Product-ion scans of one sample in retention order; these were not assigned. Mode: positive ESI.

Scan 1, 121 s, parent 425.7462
86.090 59 | 110.066 12 | 116.062 16 | 199.178 12 | 203.104 100 | 217.119 9 | 227.175 9 | 354.213 7 | 360.710 8 | 425.745 18

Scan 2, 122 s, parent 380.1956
84.037 26 | 86.089 99 | 133.055 31 | 155.077 20 | 167.077 21 | 186.123 100 | 229.116 25 | 255.131 19 | 272.167 52 | 284.123 24

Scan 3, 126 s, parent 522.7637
84.073 33 | 86.090 86 | 129.098 34 | 148.057 33 | 235.091 16 | 240.133 23 | 242.148 24 | 332.145 100 | 472.241 18 | 522.764 25

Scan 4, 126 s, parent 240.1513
86.089 87 | 87.091 18 | 93.037 19 | 110.066 100 | 116.066 19 | 223.155 31 | 229.151 25 | 234.124 23 | 235.117 52 | 240.153 19

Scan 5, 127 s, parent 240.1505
86.089 100 | 93.041 5 | 110.064 68 | 116.064 17 | 166.056 27 | 178.135 9 | 217.149 7 | 223.152 12 | 234.122 18 | 235.120 8

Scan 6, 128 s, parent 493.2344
84.037 25 | 101.065 14 | 102.048 10 | 129.061 12 | 216.122 13 | 229.154 100 | 240.095 10 | 243.109 9 | 311.196 9 | 406.232 9

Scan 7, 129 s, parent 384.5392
84.037 22 | 101.066 24 | 110.066 100 | 155.089 36 | 217.117 30 | 229.154 19 | 266.124 38 | 315.155 28 | 363.180 56 | 363.679 18

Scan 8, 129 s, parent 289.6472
84.038 35 | 86.090 100 | 106.045 17 | 120.043 22 | 120.076 36 | 129.098 17 | 171.070 12 | 229.155 15 | 244.130 13 | 245.128 25

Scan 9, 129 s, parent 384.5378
86.090 27 | 101.066 32 | 110.066 85 | 155.089 33 | 217.117 45 | 266.124 40 | 296.160 29 | 315.154 54 | 363.179 100 | 363.680 30

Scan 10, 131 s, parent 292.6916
84.038 34 | 84.074 51 | 86.089 100 | 120.076 26 | 129.097 72 | 147.073 37 | 227.102 20 | 242.187 18 | 244.130 69 | 256.165 20

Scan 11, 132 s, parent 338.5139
84.073 40 | 86.090 16 | 110.065 100 | 120.076 29 | 129.097 24 | 147.109 22 | 226.128 25 | 240.126 21 | 244.165 83 | 312.152 16

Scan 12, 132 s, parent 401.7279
84.074 41 | 129.097 20 | 130.046 17 | 136.061 27 | 136.068 30 | 147.073 42 | 227.104 13 | 244.128 100 | 299.208 25 | 396.261 13

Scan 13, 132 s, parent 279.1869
84.037 6 | 84.073 31 | 86.090 27 | 116.065 100 | 117.069 19 | 129.098 68 | 185.163 7 | 212.133 7 | 230.149 30 | 256.166 11

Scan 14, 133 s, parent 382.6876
147.109 14 | 167.079 40 | 185.090 17 | 195.075 26 | 196.059 29 | 217.132 19 | 244.165 100 | 259.074 30 | 341.682 32 | 342.183 15

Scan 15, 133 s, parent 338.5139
84.074 49 | 86.090 14 | 110.066 100 | 120.075 19 | 129.097 29 | 130.083 16 | 147.110 23 | 226.126 21 | 244.164 90 | 312.152 18

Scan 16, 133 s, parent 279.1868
84.037 15 | 84.074 50 | 86.090 37 | 110.065 12 | 116.066 100 | 117.067 11 | 129.098 63 | 230.150 28 | 231.157 11 | 256.162 11

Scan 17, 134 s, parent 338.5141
84.037 15 | 84.074 40 | 86.090 27 | 110.066 94 | 120.076 28 | 129.098 32 | 130.083 15 | 147.108 26 | 226.127 24 | 244.165 100

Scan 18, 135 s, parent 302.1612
84.037 87 | 130.046 92 | 136.072 87 | 147.073 44 | 169.131 45 | 197.127 100 | 227.101 54 | 233.127 47 | 244.128 90 | 261.123 35

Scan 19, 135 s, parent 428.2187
84.038 20 | 86.090 33 | 110.066 56 | 183.147 19 | 217.116 43 | 269.108 49 | 296.160 18 | 316.187 22 | 380.173 100 | 380.673 31

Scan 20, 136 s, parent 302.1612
84.038 69 | 130.046 74 | 136.072 85 | 169.131 38 | 197.126 100 | 215.127 33 | 227.103 46 | 233.129 49 | 244.128 83 | 261.124 35

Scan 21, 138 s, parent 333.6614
86.089 100 | 106.043 27 | 136.071 91 | 185.088 27 | 201.119 32 | 203.100 61 | 207.110 12 | 218.112 16 | 229.117 75 | 300.154 73

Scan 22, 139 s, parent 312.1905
83.054 9 | 122.092 14 | 139.118 100 | 167.114 70 | 168.116 16 | 183.121 10 | 195.110 82 | 272.134 17 | 284.197 16 | 310.213 30

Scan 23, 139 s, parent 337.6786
130.045 17 | 136.071 12 | 143.114 76 | 147.073 21 | 171.110 18 | 227.101 12 | 233.127 20 | 244.127 100 | 245.130 11 | 261.122 14

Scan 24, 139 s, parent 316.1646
104.047 17 | 112.082 18 | 129.096 14 | 183.122 23 | 188.092 19 | 200.148 30 | 213.085 16 | 229.153 39 | 272.133 100 | 273.135 14

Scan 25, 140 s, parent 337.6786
130.045 15 | 136.072 10 | 143.114 84 | 147.073 19 | 171.109 17 | 227.101 13 | 233.126 18 | 244.128 100 | 245.132 9 | 261.122 14

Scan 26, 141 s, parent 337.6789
86.090 17 | 120.075 13 | 143.114 100 | 147.072 13 | 171.109 44 | 227.101 16 | 229.154 36 | 244.128 77 | 261.125 20 | 272.135 33

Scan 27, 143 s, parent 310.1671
84.073 20 | 104.047 95 | 120.075 22 | 129.099 14 | 147.109 21 | 217.130 16 | 226.152 12 | 244.164 100 | 245.130 13 | 245.162 21

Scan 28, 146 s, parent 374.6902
84.037 14 | 86.089 16 | 147.109 12 | 167.079 64 | 185.090 35 | 215.085 13 | 217.133 16 | 233.095 42 | 244.165 100 | 245.162 12

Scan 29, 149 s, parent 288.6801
86.090 27 | 110.066 100 | 111.069 7 | 116.066 78 | 117.070 7 | 178.133 22 | 223.155 39 | 224.157 6 | 251.150 48 | 252.153 7

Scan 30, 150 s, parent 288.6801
83.053 4 | 86.090 32 | 110.067 100 | 111.070 5 | 116.066 76 | 117.067 5 | 178.132 26 | 223.154 47 | 251.151 58 | 252.152 9

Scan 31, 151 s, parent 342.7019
86.090 82 | 133.057 22 | 185.164 18 | 213.087 47 | 213.159 13 | 214.149 12 | 215.138 48 | 229.155 13 | 230.114 43 | 243.134 100

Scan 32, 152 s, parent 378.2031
86.090 100 | 157.058 27 | 167.079 34 | 175.070 17 | 184.106 19 | 203.066 25 | 212.103 74 | 229.155 92 | 309.148 15 | 316.153 12

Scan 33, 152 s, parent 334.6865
86.090 32 | 141.098 8 | 156.099 15 | 167.079 14 | 184.106 11 | 195.075 8 | 201.123 100 | 202.126 11 | 212.102 52 | 229.155 48

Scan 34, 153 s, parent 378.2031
86.090 100 | 120.077 14 | 167.078 19 | 175.069 14 | 183.147 46 | 184.108 23 | 203.066 15 | 212.104 64 | 229.153 57 | 316.155 18

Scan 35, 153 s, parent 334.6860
86.090 34 | 141.098 9 | 156.099 13 | 167.080 13 | 184.106 17 | 195.075 8 | 201.122 100 | 202.125 11 | 212.102 57 | 229.154 51

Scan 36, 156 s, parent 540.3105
86.090 16 | 155.115 11 | 183.146 12 | 200.138 71 | 215.138 100 | 216.141 15 | 228.134 18 | 308.198 9 | 316.188 9 | 417.740 10

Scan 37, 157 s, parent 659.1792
120.047 10 | 141.064 15 | 169.053 16 | 199.058 13 | 227.046 14 | 245.052 9 | 344.097 44 | 491.131 12 | 657.159 28 | 659.180 100

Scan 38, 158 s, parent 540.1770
86.068 25 | 141.063 8 | 155.077 14 | 183.102 15 | 195.062 8 | 200.088 53 | 215.085 100 | 216.088 8 | 228.077 15 | 308.122 9

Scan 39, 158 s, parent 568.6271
86.069 25 | 155.041 24 | 169.052 19 | 186.076 82 | 201.074 27 | 214.064 42 | 230.055 100 | 284.053 45 | 413.119 33 | 496.154 18

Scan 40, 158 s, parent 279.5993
86.067 25 | 103.022 21 | 120.047 100 | 135.070 16 | 166.042 37 | 171.108 39 | 183.084 30 | 195.064 11 | 197.076 17 | 199.093 44

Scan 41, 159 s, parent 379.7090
102.049 60 | 118.081 100 | 120.075 35 | 143.114 74 | 171.110 46 | 217.132 93 | 227.103 65 | 245.128 73 | 268.165 47 | 344.183 68

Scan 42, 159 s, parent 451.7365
86.090 20 | 120.076 100 | 121.079 11 | 167.079 11 | 201.125 8 | 212.103 29 | 229.154 60 | 230.161 10 | 350.133 16 | 435.225 22

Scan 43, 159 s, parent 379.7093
102.049 44 | 118.082 91 | 120.076 47 | 143.114 65 | 171.111 51 | 217.133 100 | 227.102 62 | 245.127 62 | 268.166 48 | 344.183 65

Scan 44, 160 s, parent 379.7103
102.049 55 | 118.082 100 | 143.114 63 | 199.108 43 | 217.133 85 | 227.104 48 | 229.120 33 | 245.129 75 | 268.167 48 | 344.185 78

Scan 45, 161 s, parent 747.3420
183.146 7 | 211.144 6 | 215.139 21 | 226.117 15 | 229.153 8 | 232.064 8 | 244.164 18 | 340.163 14 | 653.370 7 | 747.342 100

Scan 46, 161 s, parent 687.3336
120.076 13 | 167.079 12 | 212.101 12 | 217.081 18 | 229.154 100 | 230.112 23 | 230.158 12 | 288.120 12 | 440.253 25 | 441.253 11

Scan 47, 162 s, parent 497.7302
86.088 14 | 116.065 100 | 117.069 9 | 120.077 8 | 136.072 27 | 229.152 22 | 233.128 8 | 244.090 7 | 351.201 13 | 359.119 14

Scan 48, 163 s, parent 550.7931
86.089 18 | 116.065 13 | 136.071 30 | 155.079 13 | 229.152 23 | 230.113 100 | 235.142 26 | 326.207 33 | 337.220 10 | 365.221 24

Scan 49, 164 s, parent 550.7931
86.089 45 | 136.072 26 | 183.147 41 | 215.134 20 | 228.137 22 | 229.157 59 | 230.115 83 | 231.117 16 | 326.208 100 | 365.221 38

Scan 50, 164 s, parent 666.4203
86.091 10 | 203.104 12 | 212.099 9 | 228.132 11 | 229.154 36 | 326.206 100 | 327.209 12 | 439.290 9 | 440.251 25 | 666.419 11

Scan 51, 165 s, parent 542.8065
86.089 25 | 169.130 18 | 195.113 31 | 200.135 21 | 215.139 71 | 230.113 22 | 263.139 61 | 331.158 14 | 360.191 100 | 361.192 22

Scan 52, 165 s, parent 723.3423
86.092 19 | 146.077 26 | 167.081 16 | 207.115 17 | 215.140 19 | 229.154 100 | 326.213 18 | 360.141 18 | 440.252 22 | 534.219 13

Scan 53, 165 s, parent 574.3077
110.065 57 | 116.065 100 | 169.130 27 | 183.147 28 | 187.105 76 | 188.108 27 | 215.099 43 | 223.153 37 | 229.154 29 | 572.350 27

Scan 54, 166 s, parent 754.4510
169.131 22 | 197.127 31 | 215.139 16 | 229.154 18 | 263.137 29 | 360.193 100 | 361.193 20 | 440.253 15 | 588.301 18 | 754.450 93

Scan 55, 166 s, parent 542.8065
86.089 72 | 116.068 55 | 167.114 42 | 171.109 39 | 195.110 61 | 200.136 65 | 215.135 100 | 229.152 62 | 263.138 72 | 360.194 100

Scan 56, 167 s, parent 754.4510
169.131 38 | 197.126 36 | 215.138 31 | 229.154 42 | 263.138 49 | 344.177 24 | 360.190 100 | 395.265 26 | 588.293 28 | 754.450 91

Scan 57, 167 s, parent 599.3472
169.129 11 | 183.146 8 | 185.090 9 | 197.124 16 | 230.116 10 | 263.140 36 | 292.130 9 | 296.199 12 | 360.190 100 | 361.197 19

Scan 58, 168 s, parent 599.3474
86.090 30 | 169.131 13 | 195.113 13 | 197.124 13 | 229.154 16 | 263.137 51 | 360.195 100 | 361.195 12 | 395.264 11 | 525.301 11

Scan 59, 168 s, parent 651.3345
167.080 15 | 183.148 19 | 184.100 13 | 212.101 20 | 229.154 100 | 230.155 14 | 423.190 14 | 423.217 11 | 440.251 80 | 441.254 33

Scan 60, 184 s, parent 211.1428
86.092 13 | 98.062 4 | 114.086 9 | 147.050 3 | 154.076 6 | 155.123 3 | 166.119 3 | 170.941 3 | 185.958 3 | 211.140 100

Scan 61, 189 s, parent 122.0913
79.047 5 | 95.042 2 | 103.050 6 | 105.064 100 | 106.068 12 | 122.091 16

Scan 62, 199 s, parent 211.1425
86.091 6 | 87.095 3 | 96.071 4 | 98.054 7 | 114.078 4 | 138.122 5 | 154.070 5 | 183.146 13 | 193.177 4 | 211.141 100

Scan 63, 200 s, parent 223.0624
107.042 12 | 141.957 13 | 175.024 15 | 190.996 34 | 207.031 26 | 209.013 28 | 210.056 9 | 212.932 15 | 214.948 9 | 223.064 100

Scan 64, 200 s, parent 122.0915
79.041 4 | 95.042 2 | 105.064 100 | 106.070 16 | 116.001 2 | 122.091 24

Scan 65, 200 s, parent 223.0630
146.993 12 | 159.955 11 | 174.991 11 | 190.998 13 | 191.067 14 | 192.004 13 | 193.041 13 | 207.033 23 | 209.010 45 | 223.063 100

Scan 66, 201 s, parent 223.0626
95.081 47 | 107.081 45 | 139.032 66 | 160.989 45 | 170.957 45 | 176.818 60 | 178.964 49 | 180.121 60 | 188.995 47 | 207.033 100

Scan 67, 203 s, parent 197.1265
74.923 6 | 98.053 11 | 98.982 5 | 124.107 6 | 142.135 5 | 154.075 11 | 169.125 6 | 170.139 5 | 180.083 6 | 197.125 100

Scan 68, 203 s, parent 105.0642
77.029 5 | 79.046 17 | 80.050 9 | 103.047 28 | 105.064 100

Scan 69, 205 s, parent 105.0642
79.047 26 | 81.028 6 | 103.050 5 | 105.065 100

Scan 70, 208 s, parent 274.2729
88.069 57 | 115.030 19 | 184.942 18 | 195.043 24 | 197.113 21 | 199.037 19 | 241.050 22 | 254.247 100 | 255.256 81 | 271.062 18

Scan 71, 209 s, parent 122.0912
79.047 5 | 95.043 3 | 103.048 3 | 105.064 100 | 106.067 14 | 106.952 2 | 122.090 30

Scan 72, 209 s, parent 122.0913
95.041 4 | 105.063 100 | 106.069 11 | 107.012 4 | 122.091 20

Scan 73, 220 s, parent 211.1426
86.089 18 | 87.081 6 | 98.053 12 | 131.068 10 | 154.070 10 | 155.151 12 | 158.986 6 | 166.108 5 | 183.150 9 | 211.141 100

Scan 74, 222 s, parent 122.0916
79.048 11 | 105.064 100 | 106.066 3 | 112.019 3 | 122.092 11

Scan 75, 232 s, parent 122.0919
79.047 2 | 103.048 2 | 105.064 100 | 106.068 13 | 122.092 22

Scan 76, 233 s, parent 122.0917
79.047 2 | 96.040 3 | 105.064 100 | 106.068 14 | 122.090 24

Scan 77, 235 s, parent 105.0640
84.462 5 | 103.041 13 | 105.065 100

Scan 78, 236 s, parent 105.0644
79.047 6 | 97.004 10 | 105.065 100

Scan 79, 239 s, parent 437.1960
133.900 9 | 225.024 9 | 226.929 11 | 285.928 13 | 348.118 10 | 368.435 12 | 381.076 11 | 387.861 11 | 410.142 11 | 437.194 100

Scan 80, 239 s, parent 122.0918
76.920 2 | 103.048 11 | 105.064 100 | 106.068 12 | 122.094 16

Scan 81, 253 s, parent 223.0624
95.080 35 | 121.074 25 | 151.005 38 | 164.000 32 | 168.981 25 | 183.035 30 | 190.994 29 | 203.002 27 | 213.046 34 | 223.062 100

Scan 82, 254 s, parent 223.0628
118.036 85 | 190.996 67 | 195.136 79 | 196.974 69 | 199.063 74 | 199.889 69 | 209.009 92 | 210.986 90 | 216.027 64 | 223.059 100

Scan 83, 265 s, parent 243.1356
120.074 8 | 121.034 7 | 130.999 7 | 154.061 7 | 162.070 7 | 188.059 8 | 190.936 10 | 197.009 6 | 215.020 6 | 243.136 100

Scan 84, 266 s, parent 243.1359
108.076 11 | 154.069 15 | 161.069 9 | 168.976 10 | 193.011 12 | 197.125 9 | 216.978 11 | 236.970 8 | 241.125 9 | 243.134 100

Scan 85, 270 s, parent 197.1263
98.054 13 | 101.082 4 | 102.931 4 | 137.046 5 | 141.138 9 | 154.069 5 | 158.018 6 | 169.133 7 | 185.054 5 | 197.126 100

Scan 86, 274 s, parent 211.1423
83.078 5 | 86.084 5 | 97.991 5 | 98.053 14 | 154.067 5 | 180.074 6 | 183.140 6 | 184.145 7 | 187.052 5 | 211.141 100

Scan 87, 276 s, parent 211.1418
86.087 15 | 98.053 9 | 114.088 7 | 154.073 6 | 159.029 3 | 171.127 5 | 183.019 3 | 183.148 10 | 184.148 4 | 211.142 100

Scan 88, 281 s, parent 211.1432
86.087 19 | 98.055 6 | 99.058 9 | 138.123 15 | 140.982 5 | 145.036 6 | 154.070 6 | 183.041 2 | 183.144 20 | 211.141 100

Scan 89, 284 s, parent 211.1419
86.089 15 | 98.056 8 | 138.123 5 | 140.137 3 | 143.990 3 | 148.031 3 | 162.105 3 | 189.082 3 | 191.061 2 | 211.142 100

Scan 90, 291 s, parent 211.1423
86.089 15 | 98.043 5 | 109.055 4 | 114.049 5 | 138.121 4 | 154.062 5 | 161.021 4 | 184.148 7 | 195.092 5 | 211.141 100

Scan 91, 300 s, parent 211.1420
86.083 7 | 98.056 10 | 99.038 6 | 129.925 4 | 138.123 20 | 151.040 5 | 153.065 4 | 181.116 7 | 201.948 4 | 211.143 100

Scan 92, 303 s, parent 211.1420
86.050 4 | 86.089 6 | 98.055 10 | 118.997 7 | 154.071 5 | 155.151 14 | 167.154 6 | 168.139 6 | 183.149 10 | 211.143 100

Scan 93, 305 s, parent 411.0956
214.038 11 | 237.951 10 | 243.921 15 | 249.127 12 | 262.127 9 | 268.811 10 | 272.108 9 | 313.014 9 | 368.063 9 | 411.096 100

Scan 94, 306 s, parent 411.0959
155.007 2 | 185.059 3 | 201.090 3 | 209.136 3 | 224.077 4 | 227.043 3 | 314.927 3 | 320.944 3 | 331.224 2 | 411.094 100

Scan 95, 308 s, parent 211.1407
86.089 15 | 98.053 10 | 100.034 4 | 115.088 4 | 138.124 9 | 142.988 3 | 143.994 3 | 149.005 4 | 189.082 4 | 211.142 100

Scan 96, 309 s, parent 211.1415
82.057 5 | 86.089 18 | 87.098 4 | 113.060 4 | 138.130 6 | 154.059 4 | 171.013 4 | 175.137 4 | 183.150 4 | 211.141 100

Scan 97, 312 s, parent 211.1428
86.089 24 | 111.087 5 | 114.083 5 | 133.969 6 | 138.122 6 | 154.069 5 | 155.155 4 | 183.146 10 | 184.117 7 | 211.141 100

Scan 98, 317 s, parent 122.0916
79.047 6 | 89.009 6 | 103.048 7 | 105.063 100 | 106.066 19 | 106.882 5 | 122.091 48

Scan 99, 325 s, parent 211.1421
84.951 4 | 86.088 15 | 100.069 4 | 138.124 11 | 139.969 4 | 154.070 5 | 155.150 4 | 183.149 7 | 192.942 6 | 211.143 100

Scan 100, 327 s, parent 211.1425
86.088 96 | 114.087 100 | 116.927 37 | 138.125 76 | 143.991 46 | 153.062 41 | 168.863 41 | 178.031 52 | 183.152 93 | 193.101 57

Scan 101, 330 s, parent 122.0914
79.044 4 | 85.985 6 | 103.049 2 | 105.029 3 | 105.063 100 | 106.067 11 | 122.092 19

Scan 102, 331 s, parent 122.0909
79.046 14 | 104.935 3 | 105.064 100 | 106.063 7 | 107.074 4 | 122.090 19

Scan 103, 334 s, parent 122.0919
79.010 7 | 103.049 6 | 105.064 100 | 106.069 17 | 122.093 25

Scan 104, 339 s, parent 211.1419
86.088 13 | 98.027 4 | 114.081 4 | 167.059 3 | 169.974 4 | 183.139 3 | 190.915 3 | 193.957 4 | 197.970 4 | 211.142 100

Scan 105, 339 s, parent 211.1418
80.942 6 | 86.054 11 | 86.090 22 | 98.053 9 | 114.084 14 | 171.963 5 | 175.896 7 | 183.150 8 | 184.952 5 | 211.141 100

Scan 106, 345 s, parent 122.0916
83.054 6 | 105.064 100 | 105.861 3 | 105.982 5 | 106.069 9 | 122.091 20

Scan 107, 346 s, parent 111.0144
87.999 51 | 88.018 14 | 88.995 9 | 96.002 44 | 97.004 100 | 98.002 9 | 100.005 10 | 102.008 8 | 106.010 76 | 109.014 9

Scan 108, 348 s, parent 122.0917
79.047 12 | 80.927 5 | 80.987 9 | 103.029 5 | 105.064 100 | 106.065 4 | 119.947 4 | 122.094 11

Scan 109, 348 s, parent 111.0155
87.998 42 | 96.003 24 | 96.072 23 | 97.003 98 | 97.022 31 | 98.002 71 | 98.056 14 | 98.112 15 | 106.009 100 | 109.015 36

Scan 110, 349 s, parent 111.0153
86.997 10 | 87.997 12 | 96.002 20 | 97.004 100 | 98.001 12 | 99.010 10 | 100.020 10 | 106.009 32 | 107.007 9 | 108.036 12

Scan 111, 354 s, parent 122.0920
79.047 13 | 105.065 100 | 106.067 13 | 116.972 4 | 122.091 12

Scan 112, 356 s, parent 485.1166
184.977 3 | 188.027 5 | 228.047 4 | 274.930 4 | 310.099 5 | 316.940 3 | 378.739 4 | 437.139 3 | 445.173 7 | 485.115 100

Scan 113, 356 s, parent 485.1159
206.955 1 | 208.986 1 | 214.986 1 | 269.053 1 | 271.098 1 | 281.129 2 | 296.948 1 | 411.923 1 | 415.463 2 | 485.116 100

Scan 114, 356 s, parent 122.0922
103.048 10 | 105.064 100 | 105.374 4 | 122.093 28

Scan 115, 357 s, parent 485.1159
126.102 2 | 226.066 2 | 255.028 2 | 345.146 1 | 354.879 2 | 356.420 2 | 415.228 2 | 421.907 2 | 429.508 2 | 485.118 100

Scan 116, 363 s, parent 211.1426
97.058 7 | 98.051 6 | 114.085 11 | 133.069 6 | 138.965 8 | 164.982 8 | 183.133 7 | 186.983 6 | 193.055 8 | 211.141 100

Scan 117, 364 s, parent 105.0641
79.047 17 | 105.063 100

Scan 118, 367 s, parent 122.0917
79.045 19 | 105.065 100 | 106.070 5 | 122.091 32

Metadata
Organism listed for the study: Homo sapiens
Instrument: maXis
Sample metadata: strain: Neisseria mucosa C102; extract: SPE, 100% methanol elution; setting: aerobic; material: culture supernatant; method: C18 reverse phase, positive ESI, maXis Impact HD; medium: tryptic soy broth
Data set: HMP cultures full set
Keywords: bacteria, cultures, gut
